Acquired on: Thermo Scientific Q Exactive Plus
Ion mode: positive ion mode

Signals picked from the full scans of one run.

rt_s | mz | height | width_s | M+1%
812 | 599.4355 | 2.1e6 | 2 | 35
812 | 353.3088 | 2.1e6 | 4 | -
812 | 522.3732 | 8.8e5 | 3 | -
812 | 477.3393 | 6.7e5 | 5 | 49
813 | 570.4201 | 9.0e5 | 4 | -
813 | 577.3909 | 2.9e6 | 3 | 27
813 | 555.4093 | 2.9e6 | 3 | -
813 | 500.3597 | 1.9e6 | 3 | 50
813 | 675.4758 | 5.8e5 | 6 | 85
813 | 455.3260 | 4.5e5 | 3 | -
814 | 478.3470 | 2.7e6 | 4 | 64
814 | 614.4094 | 2.5e6 | 5 | 29
814 | 526.3936 | 1.5e6 | 3 | 35
814 | 462.3204 | 1.2e6 | 3 | -
814 | 97.4242 | 6.3e5 | 9 | -
814 | 399.3253 | 5.3e5 | 9 | -
815 | 281.2470 | 3.1e6 | 3 | 21
815 | 263.2365 | 9.3e5 | 3 | -
815 | 387.2836 | 8.6e5 | 6 | 31
815 | 264.2528 | 8.0e5 | 2 | -
815 | 603.8903 | 5.4e5 | 5 | 41
815 | 572.3989 | 4.8e5 | 5 | 64
815 | 541.5372 | 4.6e5 | 44 | -
816 | 790.5865 | 4.0e6 | 6 | 48
816 | 482.3679 | 2.5e6 | 2 | 23
816 | 468.3882 | 1.9e6 | 3 | -
816 | 89.0583 | 1.8e6 | 4 | -
816 | 89.0599 | 1.8e6 | 3 | -
816 | 85.1014 | 1.5e6 | 3 | -
816 | 85.0999 | 1.5e6 | 3 | -
816 | 269.2081 | 1.5e6 | 3 | -
816 | 330.2631 | 1.4e6 | 3 | -
816 | 239.1484 | 1.4e6 | 3 | -
816 | 247.2263 | 1.3e6 | 3 | -
816 | 447.8211 | 1.1e6 | 3 | 75
816 | 479.3720 | 8.8e5 | 5 | -
816 | 758.5676 | 8.1e5 | 58 | 64
816 | 110.5216 | 8.0e5 | 24 | -
816 | 631.4498 | 7.2e5 | 5 | 91
816 | 773.5595 | 6.4e5 | 6 | 40
816 | 653.4625 | 6.3e5 | 6 | 83
816 | 107.0700 | 6.1e5 | 3 | -
816 | 385.2552 | 5.6e5 | 2 | -
816 | 133.0857 | 5.5e5 | 4 | -
816 | 685.4711 | 5.0e5 | 7 | -
816 | 458.8113 | 5.0e5 | 3 | -
816 | 707.4532 | 4.7e5 | 5 | -
816 | 850.6075 | 2.5e6 | 5 | 46
816 | 195.1222 | 2.3e6 | 3 | -
816 | 424.3620 | 2.0e6 | 3 | -
816 | 501.3535 | 1.5e6 | 5 | 30
816 | 380.3354 | 1.3e6 | 3 | -
816 | 609.4358 | 1.0e6 | 6 | 55
816 | 461.3611 | 6.6e5 | 5 | -
816 | 417.2604 | 6.4e5 | 3 | -
816 | 795.5414 | 6.2e5 | 5 | 45
816 | 99.0135 | 5.1e5 | 22 | -
817 | 425.8076 | 1.8e6 | 3 | 40
817 | 322.2733 | 1.5e6 | 3 | -
817 | 443.3509 | 1.0e6 | 5 | -
817 | 436.7990 | 8.7e5 | 2 | -
818 | 272.2580 | 1.3e6 | 3 | -
818 | 587.4225 | 1.1e6 | 5 | 68
818 | 395.2817 | 8.2e5 | 6 | -
819 | 412.3080 | 3.4e6 | 3 | 49
819 | 488.3572 | 2.2e6 | 3 | 30
819 | 403.7946 | 1.7e6 | 3 | 51
819 | 227.1275 | 1.5e6 | 3 | -
819 | 414.7857 | 1.4e6 | 3 | 48
819 | 383.2785 | 1.4e6 | 3 | -
819 | 565.4098 | 1.0e6 | 6 | 64
819 | 394.3160 | 9.5e5 | 3 | -
819 | 468.3076 | 9.1e5 | 3 | -
819 | 449.2864 | 7.2e5 | 2 | -
819 | 110.5215 | 5.7e5 | 4 | -
820 | 405.2604 | 2.5e6 | 3 | 25
820 | 381.7817 | 8.7e5 | 2 | -
820 | 219.1742 | 8.3e5 | 2 | -
820 | 373.2688 | 7.6e5 | 3 | -
820 | 767.5110 | 6.9e5 | 3 | -
820 | 121.0645 | 5.7e5 | 3 | -
820 | 464.3128 | 5.3e5 | 4 | -
820 | 628.4254 | 1.7e6 | 5 | 37
820 | 543.3967 | 1.0e6 | 6 | 54
820 | 835.1827 | 8.6e5 | 3 | -
821 | 723.4851 | 1.3e6 | 3 | -
821 | 701.5058 | 7.2e5 | 2 | -
821 | 644.4569 | 5.3e5 | 4 | -
822 | 521.3834 | 1.0e6 | 7 | 59
822 | 700.4823 | 7.1e5 | 6 | -
822 | 270.2424 | 6.8e5 | 3 | -
823 | 679.4590 | 2.3e6 | 3 | 37
823 | 657.4771 | 1.7e6 | 6 | 37
823 | 600.4307 | 8.2e5 | 5 | 33
823 | 297.2420 | 5.9e5 | 12 | -
823 | 279.2315 | 5.2e5 | 4 | -
824 | 556.4046 | 1.2e6 | 5 | 28
824 | 499.3717 | 8.7e5 | 8 | 73
824 | 572.3998 | 5.6e5 | 5 | 55
824 | 512.3784 | 1.4e6 | 7 | -
824 | 788.5710 | 6.3e5 | 7 | 64
824 | 477.8592 | 6.2e5 | 6 | -
825 | 635.4328 | 4.1e6 | 3 | 36
825 | 613.4510 | 3.3e6 | 4 | 32
825 | 500.3594 | 9.4e5 | 3 | -
825 | 550.3862 | 5.7e5 | 6 | 54
825 | 651.4064 | 4.5e5 | 5 | -
826 | 110.5215 | 6.7e5 | 11 | -
827 | 279.1587 | 3.6e6 | 3 | -
827 | 149.0231 | 2.4e6 | 3 | -
827 | 478.3470 | 2.3e6 | 6 | 52
827 | 716.5141 | 1.5e6 | 8 | 40
827 | 477.3575 | 1.0e6 | 7 | -
827 | 269.2471 | 8.1e5 | 3 | -
827 | 485.3547 | 7.9e5 | 3 | -
827 | 528.3729 | 6.9e5 | 5 | 44
827 | 607.3801 | 6.5e5 | 3 | -
827 | 726.5088 | 5.1e5 | 3 | 67
827 | 214.2161 | 4.2e6 | 3 | -
827 | 506.3602 | 7.4e5 | 5 | -
827 | 447.8207 | 7.3e5 | 3 | 27
827 | 862.6067 | 5.1e5 | 10 | 63
828 | 786.2009 | 4.0e6 | 3 | 49
828 | 672.4512 | 2.2e6 | 5 | 30
828 | 672.4875 | 2.0e6 | 3 | -
828 | 791.1563 | 1.3e6 | 3 | -
828 | 850.6068 | 7.7e5 | 3 | -
828 | 563.3540 | 7.7e5 | 3 | -
828 | 413.3406 | 5.2e5 | 6 | -
829 | 434.3211 | 4.1e6 | 4 | 41
830 | 806.5816 | 3.8e6 | 4 | 40
830 | 341.2294 | 1.7e6 | 3 | -
830 | 336.2737 | 1.6e6 | 3 | -
830 | 526.4306 | 1.5e6 | 3 | -
830 | 412.3076 | 1.4e6 | 5 | -
830 | 403.7947 | 1.1e6 | 4 | -
830 | 519.3281 | 1.1e6 | 3 | -
830 | 682.4826 | 7.0e5 | 5 | 65
831 | 380.2999 | 4.2e6 | 3 | 21
831 | 628.4616 | 4.0e6 | 3 | 31
831 | 385.2556 | 2.0e6 | 3 | -
831 | 540.5337 | 1.1e6 | 47 | -
831 | 644.4568 | 9.9e5 | 4 | -
831 | 290.2684 | 8.1e5 | 3 | -
831 | 660.4701 | 7.9e5 | 5 | 61
831 | 223.9882 | 6.5e5 | 70 | -
831 | 543.2949 | 6.0e5 | 4 | -
831 | 484.3468 | 5.6e5 | 5 | 59
831 | 760.5395 | 4.3e6 | 7 | 39
831 | 424.3259 | 4.1e6 | 4 | 21
831 | 468.3520 | 3.4e6 | 5 | 23
831 | 326.1960 | 3.2e6 | 2 | -
831 | 512.3780 | 2.8e6 | 5 | 20
831 | 556.4046 | 1.9e6 | 5 | 21
831 | 760.5828 | 1.9e6 | 22 | -
831 | 89.0584 | 1.7e6 | 5 | -
831 | 344.2790 | 1.6e6 | 4 | -
831 | 85.1000 | 1.4e6 | 5 | -
831 | 600.4306 | 1.3e6 | 5 | -
831 | 89.0599 | 1.2e6 | 6 | -
831 | 475.3023 | 1.2e6 | 3 | -
831 | 767.5105 | 9.5e5 | 3 | -
831 | 85.1015 | 9.1e5 | 6 | -
831 | 468.3883 | 7.3e5 | 3 | -
831 | 473.3068 | 6.9e5 | 6 | -
831 | 455.2762 | 6.0e5 | 5 | -
831 | 338.3411 | 5.0e5 | 47 | -
831 | 99.0134 | 4.6e5 | 17 | -
832 | 551.3939 | 1.2e6 | 2 | -
832 | 429.2815 | 9.6e5 | 5 | -
832 | 765.4934 | 6.2e5 | 5 | -
833 | 459.3456 | 4.1e6 | 2 | 34
833 | 438.3779 | 3.4e6 | 3 | 27
833 | 97.4242 | 1.0e6 | 5 | -
833 | 494.3826 | 7.1e5 | 2 | -
833 | 499.3384 | 6.9e5 | 3 | -
833 | 102.5851 | 6.6e5 | 2 | -
833 | 424.3626 | 4.8e5 | 3 | -
834 | 848.6283 | 2.9e6 | 8 | 45
834 | 679.4586 | 2.5e6 | 3 | 41
834 | 529.3806 | 2.0e6 | 2 | 71
834 | 632.3990 | 1.4e6 | 3 | -
835 | 635.4326 | 3.4e6 | 4 | 36
835 | 394.3519 | 2.1e6 | 3 | -
835 | 424.8181 | 1.3e6 | 8 | 36
835 | 616.4430 | 7.8e5 | 8 | 99
835 | 435.8092 | 7.8e5 | 7 | 72
835 | 638.4572 | 7.4e5 | 7 | 78
835 | 433.3316 | 6.5e5 | 5 | 58
835 | 99.0134 | 4.7e5 | 5 | -
835 | 613.4505 | 1.9e6 | 3 | -
835 | 686.4675 | 1.5e6 | 5 | 36
835 | 594.4313 | 1.0e6 | 8 | 59
836 | 569.4248 | 3.2e6 | 3 | -
836 | 349.2729 | 8.4e5 | 5 | -
836 | 350.3259 | 7.3e5 | 5 | -
837 | 265.2523 | 2.8e6 | 3 | -
837 | 544.3467 | 1.9e6 | 3 | 33
837 | 396.2187 | 1.3e6 | 3 | -
837 | 471.3460 | 9.5e5 | 3 | -
